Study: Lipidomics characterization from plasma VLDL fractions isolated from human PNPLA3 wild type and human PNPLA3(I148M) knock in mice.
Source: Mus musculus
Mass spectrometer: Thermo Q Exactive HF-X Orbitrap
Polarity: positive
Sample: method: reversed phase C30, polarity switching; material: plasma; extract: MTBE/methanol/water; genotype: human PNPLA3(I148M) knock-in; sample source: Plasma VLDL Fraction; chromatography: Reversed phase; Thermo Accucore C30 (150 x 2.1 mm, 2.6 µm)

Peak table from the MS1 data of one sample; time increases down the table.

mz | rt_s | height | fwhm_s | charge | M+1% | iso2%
744.6732 | 883 | 1.3e5 | 19 | - | - | -
629.5039 | 883 | 1.0e5 | 7 | - | - | -
647.5591 | 885 | 3.6e5 | 11 | - | - | -
684.5571 | 885 | 2.0e5 | 7 | 1 | 64 | -
625.5771 | 885 | 1.6e5 | 11 | - | - | -
429.3188 | 885 | 1.2e5 | 36 | - | - | -
240.1808 | 885 | 1.1e5 | 22 | - | - | -
560.5249 | 886 | 2.5e5 | 15 | - | - | -
241.0696 | 886 | 1.2e5 | 53 | - | - | -
309.1306 | 886 | 1.0e5 | 11 | - | - | -
338.2174 | 887 | 1.2e5 | 14 | - | - | -
263.1865 | 887 | 1.1e5 | 19 | - | - | -
353.1934 | 887 | 1.0e5 | 11 | - | - | -
365.1925 | 887 | 9.9e4 | 14 | - | - | -
242.0347 | 888 | 1.8e5 | 242 | - | - | -
430.3643 | 888 | 1.1e5 | 24 | - | - | -
305.1572 | 888 | 9.9e4 | 17 | - | - | -
288.9218 | 889 | 2.1e5 | 263 | - | - | -
723.5145 | 889 | 1.1e5 | 33 | - | - | -
335.2191 | 891 | 1.2e5 | 57 | - | - | -
291.2537 | 891 | 1.2e5 | 9 | - | - | -
259.1518 | 891 | 1.1e5 | 19 | - | - | -
251.1253 | 892 | 1.3e5 | 64 | - | - | -
203.1504 | 892 | 1.0e5 | 7 | - | - | -
744.5544 | 893 | 3.1e5 | 9 | 1 | 45 | -
210.1699 | 894 | 1.1e5 | 5 | - | - | -
730.6825 | 894 | 1.0e5 | 12 | - | - | -
207.1493 | 894 | 9.9e4 | 11 | - | - | -
275.2774 | 895 | 1.1e5 | 10 | - | - | -
309.1672 | 895 | 9.9e4 | 9 | - | - | -
335.2553 | 896 | 1.1e5 | 8 | - | - | -
302.2336 | 897 | 1.2e5 | 60 | - | - | -
381.3404 | 897 | 1.1e5 | 32 | - | - | -
270.1558 | 897 | 1.1e5 | 18 | - | - | -
340.3323 | 897 | 1.1e5 | 9 | - | - | -
240.1706 | 897 | 1.0e5 | 15 | - | - | -
532.5303 | 899 | 1.8e5 | 31 | - | - | -
209.1649 | 899 | 1.4e5 | 20 | - | - | -
668.6177 | 899 | 1.1e5 | 4 | - | - | -
309.1305 | 900 | 1.2e5 | 12 | - | - | -
475.4625 | 900 | 1.0e5 | 15 | - | - | -
238.1659 | 900 | 9.9e4 | 12 | - | - | -
716.5524 | 902 | 1.6e5 | 113 | - | - | -
271.1765 | 902 | 1.0e5 | 15 | - | - | -
494.4760 | 903 | 1.0e5 | 5 | - | - | -
774.6018 | 903 | 1.0e5 | 9 | - | - | -
246.1202 | 903 | 1.0e5 | 12 | - | - | -
230.1751 | 904 | 1.1e5 | 17 | - | - | -
286.2376 | 904 | 1.1e5 | 11 | - | - | -
353.2297 | 904 | 1.0e5 | 49 | - | - | -
601.4721 | 906 | 1.3e5 | 44 | - | - | -
364.3055 | 906 | 1.1e5 | 44 | - | - | -
235.1915 | 907 | 1.1e5 | 24 | - | - | -
321.2397 | 907 | 1.1e5 | 5 | - | - | -
208.1332 | 907 | 1.0e5 | 11 | - | - | -
268.1021 | 908 | 1.1e5 | 34 | - | - | -
574.5411 | 908 | 1.0e5 | 10 | - | - | -
344.0471 | 908 | 1.0e5 | 20 | - | - | -
366.1394 | 909 | 1.5e5 | 228 | - | - | -
245.1362 | 909 | 1.2e5 | 84 | - | - | -
309.1672 | 909 | 1.1e5 | 9 | - | - | -
256.0869 | 910 | 1.4e5 | 186 | - | - | -
256.1907 | 910 | 1.1e5 | 12 | - | - | -
239.0802 | 911 | 1.4e5 | 33 | - | - | -
660.5574 | 911 | 1.2e5 | 4 | - | - | -
204.1239 | 911 | 1.1e5 | 13 | - | - | -
294.2277 | 911 | 1.1e5 | 27 | - | - | -
747.5665 | 912 | 1.2e5 | 15 | - | - | -
338.2175 | 912 | 1.2e5 | 24 | - | - | -
327.2017 | 912 | 1.2e5 | 13 | - | - | -
210.1700 | 912 | 1.0e5 | 15 | - | - | -
207.1493 | 913 | 1.3e5 | 40 | - | - | -
295.2127 | 913 | 1.3e5 | 146 | - | - | -
393.3345 | 913 | 1.3e5 | 14 | - | - | -
746.6057 | 914 | 1.3e5 | 17 | - | - | -
333.2397 | 915 | 1.3e5 | 17 | - | - | -
271.1765 | 915 | 1.0e5 | 17 | - | - | -
714.6594 | 915 | 1.0e5 | 23 | - | - | -
212.1758 | 916 | 1.3e5 | 13 | - | - | -
372.2801 | 916 | 1.2e5 | 30 | - | - | -
275.1169 | 916 | 1.2e5 | 16 | - | - | -
222.1348 | 916 | 1.1e5 | 36 | - | - | -
211.1692 | 916 | 1.1e5 | 15 | - | - | -
263.1866 | 916 | 1.1e5 | 14 | - | - | -
259.1518 | 917 | 1.3e5 | 44 | - | - | -
240.1809 | 918 | 1.2e5 | 63 | - | - | -
339.0515 | 918 | 1.1e5 | 21 | - | - | -
328.2845 | 918 | 1.1e5 | 15 | - | - | -
430.3643 | 919 | 1.1e5 | 29 | - | - | -
278.1601 | 919 | 1.1e5 | 29 | - | - | -
211.1440 | 920 | 1.0e5 | 16 | - | - | -
321.2643 | 920 | 1.0e5 | 12 | - | - | -
321.2035 | 920 | 9.9e4 | 13 | - | - | -
203.1503 | 920 | 9.9e4 | 20 | - | - | -
235.1301 | 921 | 2.1e5 | 441 | - | - | -
264.1811 | 921 | 1.0e5 | 16 | - | - | -
306.0313 | 921 | 1.0e5 | 11 | - | - | -
542.4268 | 922 | 1.5e5 | 81 | - | - | -
211.0926 | 923 | 1.8e5 | 268 | - | - | -
487.3606 | 923 | 1.6e5 | 8 | - | - | -
218.1080 | 923 | 1.4e5 | 39 | - | - | -
429.3187 | 923 | 1.2e5 | 18 | - | - | -
778.5753 | 923 | 1.2e5 | 5 | - | - | -
723.5146 | 923 | 1.1e5 | 15 | - | - | -
744.6730 | 924 | 1.2e5 | 32 | - | - | -
309.1672 | 924 | 1.2e5 | 20 | - | - | -
551.2407 | 924 | 1.0e5 | 25 | - | - | -
201.1235 | 925 | 1.2e5 | 22 | - | - | -
1072.9426 | 925 | 1.2e5 | 15 | - | - | -
337.1607 | 925 | 1.1e5 | 9 | - | - | -
372.2802 | 926 | 1.2e5 | 19 | - | - | -
665.6001 | 927 | 1.4e5 | 12 | - | - | -
503.4938 | 927 | 1.0e5 | 17 | - | - | -
800.6180 | 928 | 2.3e5 | 13 | - | - | -
494.4763 | 928 | 1.1e5 | 9 | - | - | -
210.1699 | 929 | 1.1e5 | 11 | - | - | -
233.1535 | 929 | 1.1e5 | 4 | - | - | -
801.6207 | 932 | 1.3e5 | 11 | - | - | -
291.2537 | 932 | 1.1e5 | 41 | - | - | -
248.1868 | 932 | 1.0e5 | 16 | - | - | -
313.9962 | 932 | 9.9e4 | 5 | - | - | -
476.3068 | 933 | 1.2e5 | 95 | - | - | -
645.4983 | 933 | 1.0e5 | 32 | - | - | -
610.5411 | 934 | 2.3e5 | 5 | - | - | -
245.1720 | 934 | 1.7e5 | 139 | - | - | -
521.4541 | 934 | 1.3e5 | 11 | - | - | -
266.1476 | 934 | 1.3e5 | 99 | - | - | -
321.2398 | 934 | 1.1e5 | 17 | - | - | -
341.1570 | 934 | 1.1e5 | 21 | - | - | -
591.5655 | 935 | 1.2e5 | 27 | - | - | -
238.1660 | 935 | 1.2e5 | 8 | - | - | -
215.1755 | 935 | 1.1e5 | 54 | - | - | -
293.1969 | 935 | 1.1e5 | 10 | - | - | -
210.0985 | 935 | 1.0e5 | 29 | - | - | -
595.5233 | 935 | 1.0e5 | 9 | - | - | -
641.5116 | 936 | 2.1e5 | 6 | - | - | -
240.1899 | 936 | 1.4e5 | 77 | - | - | -
222.1714 | 936 | 1.2e5 | 11 | - | - | -
216.1456 | 936 | 1.1e5 | 20 | - | - | -
208.1332 | 936 | 1.1e5 | 11 | - | - | -
1011.9076 | 937 | 2.6e5 | 13 | - | - | -
294.2278 | 937 | 1.4e5 | 11 | - | - | -
216.1595 | 937 | 1.3e5 | 43 | - | - | -
230.1751 | 937 | 1.2e5 | 42 | - | - | -
428.3886 | 937 | 1.2e5 | 19 | - | - | -
987.8937 | 937 | 1.1e5 | 5 | - | - | -
335.2553 | 937 | 1.0e5 | 43 | - | - | -
281.2335 | 937 | 1.0e5 | 16 | - | - | -
1033.8896 | 938 | 1.8e5 | 12 | 1 | 89 | -
275.2774 | 938 | 1.2e5 | 14 | - | - | -
286.2375 | 938 | 1.1e5 | 16 | - | - | -
211.1441 | 938 | 1.1e5 | 20 | - | - | -
726.6119 | 938 | 1.0e5 | 9 | - | - | -
785.6532 | 939 | 1.8e5 | 8 | - | - | -
340.3323 | 939 | 1.2e5 | 19 | - | - | -
534.5442 | 940 | 1.0e5 | 7 | - | - | -
1012.9107 | 940 | 1.9e5 | 15 | - | - | -
381.3405 | 940 | 1.3e5 | 39 | - | - | -
270.1559 | 942 | 1.5e5 | 25 | - | - | -
356.9093 | 942 | 1.3e5 | 103 | - | - | -
605.5985 | 943 | 1.2e5 | 76 | - | - | -
585.4771 | 943 | 1.2e5 | 56 | - | - | -
203.1504 | 943 | 1.2e5 | 14 | - | - | -
242.1609 | 943 | 1.1e5 | 9 | - | - | -
271.1764 | 944 | 1.1e5 | 11 | - | - | -
629.5035 | 944 | 1.0e5 | 11 | - | - | -
215.1390 | 944 | 9.9e4 | 7 | - | - | -
409.3720 | 944 | 9.9e4 | 9 | - | - | -
256.1907 | 945 | 1.2e5 | 11 | - | - | -
378.3209 | 946 | 1.4e5 | 29 | - | - | -
277.2020 | 946 | 1.2e5 | 34 | - | - | -
249.1462 | 946 | 1.1e5 | 12 | - | - | -
321.2397 | 946 | 1.1e5 | 10 | - | - | -
321.2036 | 946 | 1.1e5 | 35 | - | - | -
965.9134 | 946 | 1.0e5 | 8 | - | - | -
245.1361 | 947 | 1.2e5 | 41 | - | - | -
344.0470 | 947 | 1.0e5 | 12 | - | - | -
641.5984 | 947 | 4.1e5 | 9 | 1 | 49 | -
621.6298 | 947 | 2.3e5 | 8 | - | - | -
762.6005 | 947 | 2.1e5 | 11 | 1 | 53 | -
550.5393 | 947 | 1.5e5 | 197 | - | - | -
759.6383 | 947 | 1.2e5 | 4 | - | - | -
338.2174 | 947 | 9.9e4 | 27 | - | - | -
643.6108 | 948 | 1.9e5 | 9 | - | - | -
339.0516 | 948 | 1.3e5 | 19 | - | - | -
331.2091 | 948 | 1.3e5 | 64 | - | - | -
228.1168 | 948 | 1.2e5 | 29 | - | - | -
302.3052 | 948 | 1.2e5 | 27 | - | - | -
760.6315 | 949 | 1.8e5 | 4 | - | - | -
281.1597 | 949 | 1.2e5 | 15 | - | - | -
243.0193 | 949 | 1.1e5 | 27 | - | - | -
294.9389 | 950 | 1.9e5 | 183 | - | - | -
421.3522 | 950 | 1.2e5 | 108 | - | - | -
632.5831 | 951 | 1.7e5 | 8 | - | - | -
578.5708 | 951 | 1.2e5 | 7 | - | - | -
341.1570 | 951 | 1.1e5 | 45 | - | - | -
506.5130 | 952 | 1.7e5 | 177 | - | - | -
321.2642 | 953 | 1.2e5 | 32 | - | - | -
730.6590 | 953 | 1.1e5 | 6 | - | - | -
278.1601 | 953 | 1.1e5 | 6 | - | - | -
